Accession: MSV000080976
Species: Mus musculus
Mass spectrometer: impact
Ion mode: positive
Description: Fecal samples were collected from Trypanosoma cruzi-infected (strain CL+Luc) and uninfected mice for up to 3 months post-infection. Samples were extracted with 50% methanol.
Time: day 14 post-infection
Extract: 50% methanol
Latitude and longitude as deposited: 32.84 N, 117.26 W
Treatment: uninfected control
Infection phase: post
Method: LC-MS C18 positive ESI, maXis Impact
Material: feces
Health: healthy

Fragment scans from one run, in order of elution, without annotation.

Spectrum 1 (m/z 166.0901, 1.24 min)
79.058   4
84.964   59
91.058   9
93.075   5
95.053   11
102.974   13
103.058   66
105.050   6
116.054   5
117.061   9
120.085   100
120.983   4
121.087   5
128.052   5
137.031   4
142.990   9
145.054   5
146.064   5

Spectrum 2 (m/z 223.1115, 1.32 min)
84.087   7
84.965   6
103.058   20
107.056   5
120.085   100
121.088   15
130.068   14
132.085   16
134.064   5
143.078   7
149.046   5
152.955   5
160.035   5
162.061   11
163.064   6
174.991   15
184.975   7
206.121   5

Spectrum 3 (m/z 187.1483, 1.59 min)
84.085   7
84.964   10
86.099   8
116.978   10
118.971   6
130.092   7
138.969   11
140.988   10
142.987   9
156.978   20
158.992   7
172.975   6
174.988   100
176.985   7
184.975   6

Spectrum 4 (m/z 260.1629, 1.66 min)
86.100   26
101.076   10
130.093   12
132.108   7
133.982   9
144.086   6
145.021   6
194.912   6
216.942   15
230.931   9
234.956   100
235.956   14
236.958   7
244.939   7
248.943   19
250.942   6
252.963   28
254.958   10

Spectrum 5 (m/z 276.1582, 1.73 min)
84.963   4
86.101   5
129.109   3
132.106   5
136.080   13
143.121   7
198.935   6
213.924   3
216.944   19
234.955   100
235.955   11
236.952   10
248.939   3
252.965   26
253.967   4
254.965   3

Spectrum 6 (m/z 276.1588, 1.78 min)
91.058   4
136.080   8
198.936   5
213.922   4
216.944   10
234.954   100
235.956   12
236.954   6
252.965   33
253.969   4
254.964   4

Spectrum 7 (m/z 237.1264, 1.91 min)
72.086   6
107.053   37
120.085   71
131.054   4
149.065   5
166.090   7
168.925   4
169.935   8
183.913   5
186.941   8
198.933   14
201.927   5
203.941   10
204.950   6
216.943   15
218.940   4
220.135   9
234.955   100

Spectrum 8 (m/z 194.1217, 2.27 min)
97.016   6
107.054   38
108.058   5
135.049   51
136.052   9
142.028   5
150.003   6
168.927   7
177.016   100
178.018   8
179.013   5
194.121   10

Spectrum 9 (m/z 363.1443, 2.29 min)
72.087   9
84.087   8
86.042   12
86.101   14
110.076   10
111.060   7
130.069   10
141.071   9
150.060   7
167.113   8
188.073   11
232.112   10
260.105   32
278.117   58
279.116   8
304.095   100
305.103   13
338.915   10

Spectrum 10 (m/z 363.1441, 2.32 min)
86.040   9
86.102   6
110.074   6
113.075   6
130.054   6
150.058   5
167.116   9
188.073   6
197.132   5
231.082   5
232.116   7
260.107   31
276.106   5
278.114   30
279.119   7
304.095   100
305.098   13
337.203   5

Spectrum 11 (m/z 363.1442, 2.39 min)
84.050   4
84.085   3
86.039   15
86.101   9
110.076   4
141.071   6
150.060   10
167.110   6
176.075   4
231.082   5
232.113   6
260.106   31
261.110   4
276.100   3
278.117   48
279.117   8
304.096   100
305.098   15

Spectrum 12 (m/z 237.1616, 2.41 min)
72.086   8
84.085   27
86.100   15
107.053   10
110.076   13
120.085   14
129.105   7
130.090   15
141.106   8
169.935   9
174.992   11
183.915   8
186.937   8
198.936   11
203.939   10
216.942   19
234.956   100
235.147   11
